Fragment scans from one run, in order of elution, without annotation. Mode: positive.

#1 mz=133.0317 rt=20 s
(69.070 10)
(86.097 100)
(87.100 15)

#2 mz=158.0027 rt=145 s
(55.935 35)
(72.081 6)
(72.938 12)
(78.998 13)
(88.969 10)
(90.948 11)
(90.977 15)
(97.008 51)
(98.097 6)
(106.992 95)
(107.951 12)
(113.964 51)
(114.972 6)
(125.003 100)
(125.961 8)
(128.951 54)
(131.974 22)
(135.945 25)
(146.961 18)
(153.956 6)

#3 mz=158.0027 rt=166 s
(55.935 25)
(70.066 4)
(72.081 9)
(72.938 10)
(78.998 19)
(88.969 10)
(90.948 10)
(90.977 25)
(97.008 48)
(98.097 6)
(106.992 87)
(107.951 13)
(113.964 41)
(114.972 8)
(125.002 100)
(125.961 6)
(128.951 47)
(131.974 18)
(135.945 20)
(146.961 13)
(153.956 6)

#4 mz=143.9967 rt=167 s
(72.081 15)
(79.018 4)
(84.960 100)
(85.076 5)
(97.008 5)
(100.112 97)
(102.013 5)
(102.970 22)
(103.956 5)
(114.115 44)
(115.119 5)
(120.024 24)
(120.981 8)
(121.966 16)
(122.019 9)

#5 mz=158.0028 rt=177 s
(55.935 32)
(70.066 5)
(72.081 14)
(72.938 13)
(78.998 19)
(88.969 6)
(90.948 10)
(90.977 30)
(97.008 54)
(98.097 10)
(106.992 91)
(107.951 8)
(111.969 4)
(113.964 48)
(125.003 100)
(125.961 5)
(128.951 41)
(131.974 16)
(135.945 21)
(146.961 17)
(153.956 8)

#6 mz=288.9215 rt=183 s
(55.086 5)
(90.977 100)
(203.765 5)
(220.034 18)
(220.934 27)
(279.278 5)

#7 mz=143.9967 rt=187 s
(58.066 5)
(72.081 15)
(79.018 4)
(84.960 64)
(97.008 5)
(98.060 4)
(100.112 100)
(102.971 12)
(103.956 4)
(114.115 42)
(120.024 17)
(120.981 6)
(121.966 22)
(122.019 8)

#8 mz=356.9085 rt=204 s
(66.053 5)
(80.948 13)
(90.977 100)
(164.920 7)
(184.041 7)
(211.982 6)
(220.934 53)
(221.758 6)
(231.097 18)
(288.922 26)

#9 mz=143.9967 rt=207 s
(58.066 4)
(62.930 4)
(70.013 4)
(72.081 16)
(79.018 18)
(84.960 69)
(88.023 10)
(100.112 100)
(102.971 14)
(103.956 8)
(114.115 33)
(120.024 14)
(120.981 5)
(121.966 24)
(122.020 5)

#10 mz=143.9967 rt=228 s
(58.066 4)
(62.930 5)
(72.081 15)
(84.960 45)
(98.097 4)
(100.112 100)
(102.970 9)
(103.956 8)
(114.115 34)
(120.024 12)
(121.966 30)
(122.019 5)

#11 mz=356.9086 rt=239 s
(77.033 4)
(80.948 11)
(82.945 12)
(90.977 100)
(130.998 5)
(188.184 5)
(220.934 58)
(239.087 5)
(259.206 5)
(288.922 29)
(297.105 7)

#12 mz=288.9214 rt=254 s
(90.977 100)
(220.934 30)
(225.185 5)
(253.179 13)

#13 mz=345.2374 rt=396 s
(62.982 22)
(64.978 6)
(80.948 15)
(82.945 17)
(89.060 5)
(90.977 100)
(151.096 9)
(158.964 6)
(236.906 8)
(345.237 39)

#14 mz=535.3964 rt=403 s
(59.992 6)
(90.977 14)
(128.953 8)
(137.112 5)
(191.952 5)
(231.106 7)
(253.173 6)
(316.842 8)
(339.250 100)
(340.254 22)
(346.686 7)
(358.879 7)
(513.279 7)

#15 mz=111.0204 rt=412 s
(69.045 5)
(70.066 11)
(72.938 5)
(77.999 6)
(83.061 4)
(87.004 100)
(88.005 86)
(89.002 46)
(96.010 8)
(97.010 53)
(98.008 26)

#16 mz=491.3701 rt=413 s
(77.969 5)
(89.969 6)
(90.977 15)
(103.969 4)
(125.004 3)
(128.925 4)
(211.070 10)
(224.268 4)
(268.140 18)
(269.148 18)
(491.370 100)

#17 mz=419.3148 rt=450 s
(57.071 22)
(71.086 64)
(76.036 7)
(85.102 28)
(116.912 7)
(149.023 100)
(251.887 7)
(264.023 8)
(313.010 8)
(340.421 9)

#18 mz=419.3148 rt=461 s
(57.071 36)
(71.086 71)
(72.089 4)
(85.102 42)
(149.023 100)
(150.026 10)

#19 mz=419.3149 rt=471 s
(57.071 25)
(71.086 53)
(72.089 4)
(85.102 30)
(149.023 100)
(150.027 7)

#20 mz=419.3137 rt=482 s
(57.071 30)
(71.086 65)
(72.090 5)
(85.102 36)
(149.023 100)
(150.027 9)
(151.027 4)

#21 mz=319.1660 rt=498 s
(90.977 6)
(182.894 3)
(184.889 67)
(252.876 11)
(319.166 100)

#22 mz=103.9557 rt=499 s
(58.066 57)
(59.061 14)
(60.056 14)
(62.930 100)
(64.016 16)
(64.928 9)
(86.035 5)
(86.060 11)

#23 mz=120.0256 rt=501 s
(58.066 20)
(59.069 21)
(59.074 37)
(60.045 10)
(60.077 46)
(62.930 25)
(64.882 8)
(72.938 21)
(74.061 9)
(78.038 9)
(92.050 13)
(98.008 11)
(113.964 100)
(117.960 20)

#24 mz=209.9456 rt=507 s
(64.016 32)
(80.948 19)
(84.960 100)
(85.964 11)
(86.956 21)
(86.964 7)
(88.953 17)
(102.971 22)
(125.986 25)
(126.990 14)
(128.019 13)
(143.997 16)
(144.983 12)
(145.000 16)
(146.030 95)
(147.025 11)
(147.031 18)
(148.027 7)
(151.039 14)
(164.040 10)
(185.155 6)
(192.102 15)

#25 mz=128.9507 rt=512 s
(77.999 8)
(86.007 6)
(87.004 100)
(96.010 10)
(111.968 5)
(113.964 80)

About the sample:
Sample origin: Homo sapiens
Acquired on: Q Exactive
Material: blood plasma
Study: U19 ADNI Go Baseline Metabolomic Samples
